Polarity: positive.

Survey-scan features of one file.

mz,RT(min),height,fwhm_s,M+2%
154.969,13.52,1.8e1,5,-
790.585,13.52,1.5e1,11,-
391.282,13.52,1.5e1,19,-
835.608,13.52,9.0e0,10,-
223.988,13.54,2.3e1,22,-
639.282,13.54,2.1e1,8,-
715.188,13.54,1.0e1,6,-
149.023,13.55,1.5e1,14,-
101.352,13.55,5.2e0,11,-
125.964,13.57,1.0e1,7,-
108.962,13.57,8.1e0,12,-
790.604,13.59,1.7e1,7,-
340.349,13.59,1.2e1,12,-
657.295,13.59,8.1e0,12,-
159.968,13.59,7.1e0,7,-
313.905,13.60,1.6e1,7,-
101.137,13.60,6.0e0,10,-
128.958,13.62,8.1e0,12,-
284.907,13.64,2.2e1,19,-
244.883,13.64,1.8e1,10,-
729.550,13.64,5.1e0,12,-
119.959,13.65,1.7e1,4,-
641.486,13.65,1.1e1,6,-
482.392,13.65,1.0e1,7,-
172.985,13.65,8.1e0,17,-
282.282,13.67,2.1e1,14,-
184.929,13.67,1.4e1,7,-
438.378,13.69,1.6e1,7,-
389.814,13.69,1.1e1,8,-
124.965,13.69,1.0e1,7,-
835.623,13.71,1.3e1,6,-
114.957,13.71,1.2e1,12,-
103.958,13.71,1.0e1,8,-
100.360,13.71,1.0e1,13,-
571.446,13.72,1.3e1,11,-
171.152,13.72,9.1e0,12,-
340.359,13.74,1.9e1,11,-
156.992,13.74,1.8e1,10,-
291.888,13.76,2.4e1,20,-
158.962,13.76,1.9e1,7,-
102.092,13.77,1.4e1,14,-
135.973,13.79,1.6e1,6,-
527.428,13.79,1.4e1,9,-
102.959,13.79,1.1e1,13,-
128.033,13.79,1.0e1,8,-
440.351,13.79,1.0e1,9,-
131.975,13.79,4.1e0,14,-
747.569,13.81,2.4e1,10,-
391.285,13.81,1.9e1,14,-
672.542,13.81,1.0e1,6,-
124.964,13.81,5.8e0,13,-
685.502,13.82,1.4e1,9,-
540.440,13.82,1.3e1,7,-
760.572,13.82,1.3e1,16,-
256.905,13.82,1.2e1,9,-
282.280,13.82,1.2e1,10,-
513.417,13.82,5.1e0,9,-
137.962,13.84,1.4e1,6,-
774.589,13.84,1.3e1,10,-
452.390,13.84,1.2e1,12,-
729.542,13.84,1.2e1,5,-
297.086,13.84,1.0e1,11,-
185.919,13.84,9.1e0,12,-
424.362,13.86,1.5e1,10,-
119.960,13.86,1.4e1,7,-
686.534,13.86,1.2e1,4,-
748.584,13.86,1.1e1,13,-
147.939,13.88,2.4e1,7,-
297.077,13.88,2.1e1,11,-
100.234,13.88,1.3e1,10,-
716.534,13.89,2.0e1,7,-
223.986,13.89,1.9e1,7,-
394.353,13.89,1.0e1,13,-
172.983,13.89,1.0e1,10,-
113.015,13.89,8.1e0,5,-
108.965,13.89,7.1e0,12,-
335.281,13.89,5.1e0,8,-
438.378,13.91,1.8e1,9,-
154.965,13.91,1.4e1,12,-
181.924,13.91,1.2e1,7,-
111.974,13.91,1.0e1,8,-
465.375,13.91,8.1e0,6,-
377.326,13.91,7.1e0,8,-
170.100,13.91,6.1e0,10,-
124.960,13.93,1.1e1,14,-
484.389,13.93,9.1e0,13,-
340.354,13.93,8.1e0,12,-
223.990,13.94,1.6e1,10,-
293.883,13.94,1.5e1,10,-
673.515,13.96,8.1e0,8,-
149.935,13.98,2.0e1,10,-
671.276,13.98,1.0e1,13,-
927.240,13.98,1.0e1,8,-
716.553,13.99,1.5e1,6,-
628.490,13.99,1.2e1,11,-
440.346,13.99,1.0e1,10,-
629.503,13.99,7.1e0,8,-
656.287,14.01,1.7e1,24,-
223.990,14.01,1.6e1,10,-
391.809,14.01,7.1e0,13,-
584.479,14.03,1.8e1,11,-
102.008,14.03,7.7e0,32,-
553.429,14.05,1.8e1,9,-
171.151,14.05,8.1e0,17,-
248.867,14.05,7.1e0,9,-
299.072,14.05,6.1e0,7,-
297.081,14.06,2.4e1,8,-
496.420,14.06,2.3e1,17,-
223.063,14.06,2.2e1,9,-
391.277,14.06,1.8e1,17,-
509.400,14.06,1.7e1,12,-
281.050,14.06,1.4e1,28,-
252.856,14.06,1.1e1,5,-
184.930,14.06,1.1e1,9,-
466.408,14.08,2.0e1,8,-
306.891,14.08,5.8e0,9,-
447.120,14.10,1.8e1,6,-
183.960,14.10,1.6e1,4,-
483.401,14.10,1.5e1,8,-
137.964,14.10,1.4e1,29,-
179.071,14.10,1.0e1,16,-
180.966,14.10,7.5e0,4,-
371.099,14.11,2.1e1,7,-
224.990,14.11,7.3e0,9,-
142.992,14.13,2.2e1,11,-
184.923,14.13,8.1e0,11,-
161.972,14.13,6.1e0,7,-
716.544,14.15,2.5e1,5,-
112.516,14.15,2.3e1,15,-
149.025,14.15,1.2e1,17,-
100.961,14.16,2.0e1,17,-
250.863,14.16,1.7e1,15,-
394.359,14.16,1.2e1,8,-
553.418,14.16,1.2e1,6,-
467.395,14.16,1.0e1,9,-
685.518,14.18,1.9e1,4,-
135.971,14.18,1.7e1,20,-
185.926,14.18,1.2e1,14,-
252.858,14.20,1.3e1,9,-
140.951,14.20,1.1e1,16,-
338.338,14.20,1.1e1,11,-
628.502,14.20,1.0e1,7,-
128.029,14.20,1.0e1,7,-
274.900,14.20,8.4e0,6,-
116.969,14.22,8.4e0,6,-
380.328,14.22,7.1e0,7,-
453.397,14.22,6.9e0,7,-
438.379,14.23,2.4e1,16,-
102.129,14.23,9.1e0,21,-
597.451,14.25,1.4e1,13,-
730.569,14.25,9.1e0,7,-
153.124,14.25,9.1e0,19,-
313.902,14.27,1.2e1,13,-
102.005,14.27,7.1e0,7,-
109.514,14.28,5.1e0,8,-
553.426,14.30,1.3e1,6,-
584.476,14.32,2.1e1,6,-
509.410,14.32,1.2e1,9,-
496.413,14.33,2.3e1,15,-
483.407,14.33,1.6e1,12,-
158.987,14.33,1.2e1,11,-
119.957,14.33,1.0e1,15,-
927.236,14.33,9.1e0,16,-
244.883,14.35,2.3e1,7,-
184.931,14.35,8.4e0,7,-
142.987,14.37,2.0e1,6,-
158.959,14.37,1.8e1,10,-
135.972,14.37,1.4e1,10,-
540.446,14.39,2.3e1,7,-
466.406,14.39,1.6e1,12,-
408.373,14.39,1.6e1,9,-
246.873,14.39,9.1e0,7,-
171.145,14.39,9.1e0,18,-
498.407,14.39,8.7e0,7,-
126.961,14.39,5.1e0,9,-
244.887,14.40,2.4e1,7,-
510.429,14.40,1.8e1,7,-
149.026,14.40,1.7e1,7,-
156.990,14.42,1.5e1,14,-
422.384,14.42,1.4e1,7,-
112.965,14.42,1.3e1,17,-
747.582,14.42,9.1e0,14,-
256.918,14.42,9.1e0,7,-
335.281,14.42,8.1e0,7,-
656.261,14.44,2.0e1,7,-
377.323,14.44,1.2e1,18,-
174.972,14.44,1.1e1,6,-
177.051,14.44,7.6e0,12,-
656.275,14.45,2.5e1,16,-
112.516,14.45,2.3e1,7,-
452.392,14.45,2.2e1,8,-
408.367,14.45,1.9e1,8,-
252.863,14.45,1.4e1,6,-
110.017,14.45,1.3e1,4,-
313.898,14.45,1.1e1,13,-
282.280,14.45,1.1e1,18,-
135.926,14.45,7.1e0,15,-
114.073,14.45,5.1e0,5,-
391.281,14.47,2.0e1,10,-
653.261,14.47,1.6e1,7,-
297.086,14.47,1.4e1,6,-
144.981,14.47,1.4e1,7,-
654.258,14.47,1.4e1,10,-
100.960,14.50,1.7e1,10,-
246.881,14.50,1.6e1,11,-
128.030,14.50,1.2e1,22,-
256.910,14.50,6.1e0,6,-
619.435,14.50,5.1e0,9,-
369.183,14.52,1.9e1,6,-
484.389,14.52,1.3e1,6,-
114.957,14.52,1.0e1,18,-
703.561,14.54,1.3e1,8,-
281.052,14.54,1.1e1,8,-
105.954,14.54,6.9e0,8,-
291.886,14.56,1.1e1,7,-
215.892,14.56,6.1e0,10,-
113.016,14.57,2.2e1,5,-
112.516,14.57,1.8e1,6,-
338.335,14.59,1.9e1,14,-
250.863,14.59,1.8e1,21,-
615.482,14.59,1.6e1,12,-
109.514,14.59,4.1e0,5,-
571.444,14.61,1.5e1,5,-
458.411,14.61,1.4e1,4,-
313.904,14.62,1.6e1,8,-
509.396,14.62,1.0e1,10,-
335.277,14.62,9.1e0,13,-
154.967,14.62,6.1e0,7,-
428.374,14.64,2.0e1,10,-
100.956,14.64,1.8e1,8,-
149.022,14.64,1.6e1,21,-
527.440,14.64,1.1e1,10,-
424.349,14.66,1.1e1,5,-
158.983,14.66,1.0e1,9,-
146.961,14.66,9.1e0,9,-
659.508,14.67,1.5e1,15,-
112.515,14.69,1.5e1,6,-
715.186,14.69,1.2e1,7,-
438.384,14.71,2.1e1,15,-
408.363,14.71,1.7e1,8,-
102.005,14.71,1.1e1,16,-
149.932,14.73,2.3e1,9,-
746.548,14.73,1.5e1,11,-
297.082,14.76,1.8e1,16,-
135.970,14.76,1.5e1,13,-
615.503,14.76,1.2e1,7,-
236.170,14.76,7.1e0,8,-
221.080,14.76,6.1e0,10,-
284.908,14.78,1.9e1,6,-
380.331,14.78,9.2e0,9,-
497.411,14.79,7.1e0,16,-
687.285,14.79,6.1e0,12,-
102.090,14.81,1.6e1,24,-
716.190,14.81,9.1e0,7,-
186.979,14.83,2.1e1,10,-
392.281,14.83,1.1e1,6,-
172.987,14.83,1.1e1,10,-
553.419,14.83,1.0e1,8,-
391.807,14.83,1.0e1,6,-
658.517,14.84,2.3e1,14,-
639.278,14.84,1.2e1,10,-
142.991,14.86,1.7e1,6,-
454.370,14.86,1.2e1,11,-
702.532,14.88,2.2e1,24,-
171.145,14.90,1.2e1,6,-
224.989,14.90,7.1e0,6,-
108.910,14.91,7.1e0,8,-
170.097,14.93,1.9e1,10,-
242.884,14.93,1.0e1,11,-
297.078,14.95,2.3e1,5,-
615.474,14.96,1.4e1,10,-
512.412,14.96,9.1e0,9,-
571.467,14.98,1.1e1,6,-
108.903,14.98,8.1e0,8,-
716.541,15.00,7.6e0,9,-
102.959,15.00,7.1e0,11,-
141.989,15.01,2.0e1,8,-
108.907,15.01,1.2e1,5,-
422.376,15.01,1.0e1,12,-
672.523,15.01,8.1e0,9,-
113.012,15.03,1.6e1,11,-
112.966,15.03,1.4e1,19,-
443.331,15.03,7.1e0,7,-
187.923,15.05,1.2e1,16,-
453.775,15.05,8.8e0,13,-
108.515,15.07,2.0e1,14,-
124.961,15.07,1.7e1,8,-
137.963,15.07,1.5e1,16,-
336.312,15.08,1.5e1,6,-
100.758,15.08,1.2e1,8,-
272.896,15.08,9.1e0,7,-
778.532,15.10,1.6e1,9,-
246.881,15.10,1.5e1,21,-
377.323,15.10,1.1e1,9,-
498.387,15.10,1.1e1,7,-
482.818,15.10,1.0e1,11,-
928.249,15.12,1.9e1,7,-
153.127,15.12,1.5e1,10,-
571.441,15.12,1.4e1,9,-
256.265,15.12,1.4e1,10,-
454.383,15.12,1.2e1,9,-
215.888,15.12,1.1e1,19,-
655.271,15.12,9.1e0,11,-
441.348,15.12,7.8e0,9,-
328.291,15.12,7.1e0,5,-
172.985,15.13,2.3e1,20,-
102.091,15.13,1.9e1,16,-
540.449,15.13,9.1e0,7,-
179.071,15.13,9.1e0,6,-
116.968,15.15,2.5e1,3,-
119.959,15.15,2.1e1,29,-
149.023,15.15,1.9e1,38,-
105.961,15.15,8.1e0,11,-
410.342,15.15,8.1e0,9,-
482.408,15.17,2.2e1,17,-
137.968,15.17,1.3e1,8,-
100.226,15.19,8.1e0,8,-
154.967,15.19,7.1e0,10,-
322.294,15.19,5.1e0,9,-
536.157,15.20,1.3e1,12,-
760.579,15.20,9.7e0,7,-
109.514,15.22,9.1e0,18,-
144.986,15.24,2.5e1,11,-
113.014,15.24,2.1e1,5,-
102.006,15.24,9.1e0,13,-
452.384,15.24,9.1e0,9,-
702.541,15.27,2.2e1,11,-
484.391,15.27,2.1e1,10,-
336.306,15.27,1.3e1,8,-
285.909,15.27,1.2e1,8,-
482.401,15.29,2.4e1,10,-
927.250,15.29,2.2e1,13,-
236.164,15.29,1.3e1,10,-
118.962,15.29,1.3e1,13,-
105.957,15.29,1.1e1,31,-
136.020,15.29,1.1e1,8,-
201.975,15.29,7.1e0,12,-
183.960,15.32,2.0e1,26,-
527.422,15.32,1.3e1,22,-
141.986,15.34,2.3e1,19,-
482.826,15.34,1.7e1,17,-
438.369,15.34,1.4e1,12,-
100.750,15.34,1.2e1,9,-
404.805,15.34,1.1e1,20,-
356.811,15.34,6.1e0,15,-
128.030,15.34,6.1e0,16,-
496.413,15.36,1.6e1,9,-
584.197,15.36,1.6e1,8,-
556.433,15.36,1.3e1,7,-
487.363,15.36,8.1e0,10,-
559.141,15.37,2.4e1,4,-
137.968,15.37,1.3e1,11,-
389.812,15.37,7.1e0,10,-
540.445,15.41,1.5e1,7,-
496.424,15.41,1.3e1,7,-
716.195,15.42,1.3e1,7,-
453.788,15.42,1.3e1,12,-
760.224,15.42,8.1e0,7,-
284.906,15.44,2.4e1,5,-
291.242,15.44,1.1e1,7,-
124.090,15.44,6.1e0,7,-
438.378,15.46,1.7e1,12,-
270.281,15.46,1.6e1,7,-
378.341,15.46,1.1e1,4,-
487.305,15.47,1.0e1,4,-
109.511,15.47,8.1e0,8,-
929.253,15.47,8.1e0,15,-
339.341,15.49,1.5e1,19,-
136.024,15.49,1.4e1,6,-
402.817,15.49,1.2e1,11,-
1003.281,15.49,1.1e1,5,-
124.966,15.49,1.1e1,9,-
185.984,15.49,9.1e0,10,-
182.187,15.51,4.1e0,5,-
142.995,15.53,2.0e1,8,-
286.906,15.53,1.7e1,16,-
146.979,15.53,1.5e1,8,-
159.146,15.53,1.3e1,5,-
768.579,15.53,1.2e1,5,-
758.227,15.53,1.1e1,10,-
172.983,15.54,1.5e1,5,-
380.333,15.54,1.3e1,7,-
291.881,15.54,7.9e0,6,-
103.082,15.54,7.7e0,8,-
244.886,15.56,2.4e1,17,-
112.517,15.56,1.7e1,12,-
536.165,15.56,1.6e1,15,-
791.224,15.56,1.5e1,7,-
717.183,15.56,9.1e0,13,-
158.956,15.56,9.1e0,8,-
465.387,15.56,7.1e0,6,-
270.272,15.58,1.3e1,5,-
109.514,15.58,7.1e0,17,-
106.904,15.61,1.6e1,7,-
153.130,15.61,1.2e1,19,-
380.328,15.61,1.0e1,8,-
261.873,15.61,9.8e0,9,-
685.207,15.61,9.5e0,10,-
639.177,15.61,8.1e0,8,-
226.165,15.61,7.1e0,9,-
